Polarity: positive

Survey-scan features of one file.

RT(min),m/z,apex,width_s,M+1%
2.09,102.090,6.1e0,8,-
2.10,261.150,5.1e1,3,-
2.11,141.964,3.3e1,5,-
2.11,241.154,2.9e1,4,-
2.13,113.965,4.4e1,15,-
2.13,171.031,2.0e1,4,-
2.14,110.017,6.1e0,4,-
2.14,104.105,5.1e0,4,-
2.15,123.049,1.3e1,6,-
2.15,129.111,5.7e0,3,-
2.16,422.116,2.6e1,4,-
2.16,322.090,8.1e0,4,-
2.16,355.078,6.1e0,6,-
2.17,114.973,1.3e1,3,-
2.18,143.962,1.2e1,4,-
2.18,145.050,1.0e1,4,-
2.19,203.083,3.2e1,2,-
2.19,262.149,1.2e1,3,-
2.19,112.961,6.4e0,7,-
2.20,568.146,5.0e1,4,-
2.21,141.963,5.2e1,9,-
2.21,111.026,1.2e1,5,-
2.21,145.936,1.2e1,7,-
2.21,111.986,5.1e0,7,-
2.22,150.057,3.8e1,3,-
2.23,130.049,8.0e0,5,-
2.24,269.116,3.3e1,4,-
2.27,102.091,6.6e0,6,-
2.28,299.103,6.1e0,5,-
2.29,181.066,1.3e1,3,-
2.29,143.954,7.7e0,3,-
2.31,347.193,2.3e1,6,-
2.32,389.223,1.6e1,5,-
2.32,140.042,1.1e1,2,-
2.33,286.149,4.4e1,5,-
2.33,388.224,3.3e1,2,-
2.33,128.954,3.0e1,17,-
2.34,554.722,1.3e1,4,-
2.34,109.027,8.1e0,5,-
2.34,357.214,6.1e0,5,-
2.36,112.962,8.1e0,7,-
2.36,115.969,7.1e0,5,-
2.36,139.963,6.1e0,5,-
2.37,179.053,3.8e1,3,-
2.37,215.137,3.2e1,3,-
2.37,297.113,2.0e1,3,-
2.37,244.086,8.2e0,4,-
2.38,162.025,2.0e1,3,-
2.38,130.012,8.1e0,8,-
2.38,159.955,6.1e0,2,-
2.39,130.970,3.8e1,23,-
2.39,114.976,1.5e1,6,-
2.41,459.220,2.5e1,4,-
2.42,121.084,1.8e1,5,-
2.44,130.049,6.1e0,2,-
2.45,141.962,4.7e1,10,-
2.45,186.958,1.8e1,4,-
2.45,138.057,1.2e1,4,-
2.46,113.966,4.2e1,10,-
2.47,128.956,3.4e1,5,-
2.47,417.254,1.2e1,3,-
2.47,425.188,6.1e0,4,-
2.48,111.018,1.3e1,4,-
2.49,375.207,8.1e0,4,-
2.49,338.103,2.4e1,3,-
2.49,182.983,6.1e0,4,-
2.50,219.971,4.7e1,2,-
2.50,100.511,5.1e0,6,-
2.51,189.961,4.3e1,4,-
2.51,180.088,1.3e1,3,-
2.51,102.094,6.1e0,3,-
2.52,171.030,1.8e1,4,-
2.55,107.051,2.3e1,6,-
2.56,188.035,2.0e1,3,-
2.56,156.968,6.1e0,3,-
2.57,522.267,2.7e1,3,-
2.57,201.125,1.1e1,4,-
2.57,173.126,8.1e0,6,-
2.58,344.082,2.7e1,4,-
2.59,379.166,3.6e1,4,-
2.59,348.185,3.1e1,2,-
2.60,745.381,4.8e1,7,-
2.60,338.105,4.1e1,6,-
2.60,452.166,2.9e1,4,-
2.60,143.120,8.4e0,4,-
2.61,206.047,3.2e1,3,-
2.62,435.187,1.4e1,6,-
2.63,424.176,1.6e1,2,-
2.64,137.026,4.0e1,3,-
2.64,371.013,3.9e1,4,-
2.64,390.189,2.3e1,3,-
2.64,615.245,7.1e0,3,-
2.65,261.045,4.7e1,4,-
2.66,227.103,2.6e1,3,-
2.66,157.135,1.8e1,6,-
2.66,195.122,2.8e1,2,-
2.66,171.067,2.5e1,2,-
2.67,346.209,8.1e0,3,-
2.69,145.933,1.4e1,2,-
2.69,376.202,7.7e0,6,-
2.70,111.024,1.7e1,9,-
2.70,114.975,1.0e1,13,-
2.71,130.967,3.9e1,8,-
2.71,184.103,2.3e1,3,-
2.71,112.081,8.9e0,3,-
2.71,141.963,3.9e1,13,-
2.71,309.093,2.0e1,3,-
2.72,360.210,2.0e1,6,-
2.73,251.074,1.9e1,6,-
2.73,102.091,7.1e0,3,-
2.73,116.070,7.1e0,4,-
2.74,173.133,2.7e1,4,-
2.74,158.082,1.8e1,8,-
2.76,128.953,3.4e1,10,-
2.76,159.966,8.1e0,4,-
2.77,246.148,4.2e1,3,-
2.77,259.047,5.2e1,2,-
2.77,331.006,4.7e1,5,-
2.77,158.085,2.5e1,6,-
2.79,309.101,1.3e1,5,-
2.80,223.108,1.8e1,2,-
2.80,102.096,7.1e0,5,-
2.81,422.166,3.5e1,5,-
2.81,158.003,1.3e1,14,-
2.82,276.153,1.0e1,5,-
2.82,314.178,6.9e0,2,-
2.83,128.958,3.2e1,3,-
2.83,186.960,2.4e1,6,-
2.85,159.031,4.7e1,4,-
2.85,199.062,1.1e1,3,-
2.86,132.104,4.1e1,3,-
2.87,143.122,9.4e0,4,-
2.88,112.960,9.1e0,4,-
2.88,130.052,8.0e0,4,-
2.88,157.084,6.1e0,4,-
2.91,110.018,7.1e0,5,-
2.92,128.955,3.2e1,7,-
2.93,335.123,4.5e1,4,-
2.93,357.223,9.1e0,3,-
2.93,543.287,6.1e0,4,-
2.93,135.105,4.1e1,2,-
2.94,229.153,3.0e1,5,-
2.94,320.131,1.1e1,5,-
2.95,332.226,3.3e1,4,-
2.95,417.244,1.6e1,4,-
2.97,235.062,3.7e1,4,-
2.97,359.229,2.6e1,6,-
2.97,111.021,2.3e1,7,-
2.97,110.021,8.1e0,3,-
2.98,189.059,1.6e1,3,-
2.98,368.238,1.9e1,3,-
2.99,186.960,2.7e1,7,-
3.00,130.970,4.1e1,15,-
3.00,112.962,7.1e0,5,-
3.00,303.164,6.1e0,4,-
3.02,102.094,6.1e0,6,-
3.04,141.962,4.7e1,12,-
3.04,302.213,4.6e1,2,-
3.04,115.970,1.1e1,4,-
3.05,206.049,3.3e1,2,-
3.05,584.218,1.3e1,2,-
3.05,100.508,7.1e0,5,-
3.07,114.973,1.2e1,7,-
3.07,474.249,1.1e1,5,-
3.07,112.021,1.1e1,5,-
3.08,473.263,7.1e0,5,-
3.09,158.007,1.5e1,5,-
3.09,147.049,1.0e1,3,-
3.10,759.203,1.2e1,4,-
3.11,326.207,1.1e1,5,-
3.11,157.088,1.1e1,4,-
3.12,379.141,2.7e1,4,-
3.12,116.070,1.7e1,2,-
3.13,100.513,6.1e0,5,-
3.13,451.739,6.1e0,4,-
3.14,158.002,1.4e1,5,-
3.14,480.173,5.4e0,6,-
3.15,110.020,7.4e0,4,-
3.18,186.958,2.6e1,9,-
3.18,532.292,1.0e1,3,-
3.20,130.015,7.4e0,6,-
3.21,165.059,2.3e1,4,-
3.21,304.192,1.5e1,4,-
3.21,100.506,6.1e0,6,-
3.22,484.053,2.2e1,3,-
3.22,177.059,9.1e0,4,-
3.22,156.978,9.1e0,5,-
3.23,166.092,2.0e1,4,-
3.23,413.069,7.1e0,5,-
3.24,743.205,2.3e1,3,-
3.24,195.076,8.1e0,3,-
3.25,530.775,7.1e0,2,-
3.26,115.078,1.0e1,2,-
3.26,265.148,2.5e1,2,-
3.26,115.967,8.1e0,3,-
3.26,147.049,6.1e0,4,-
3.27,128.954,3.4e1,21,-
3.28,420.154,4.0e1,5,-
3.28,158.006,1.3e1,10,-
3.31,494.179,2.8e1,4,-
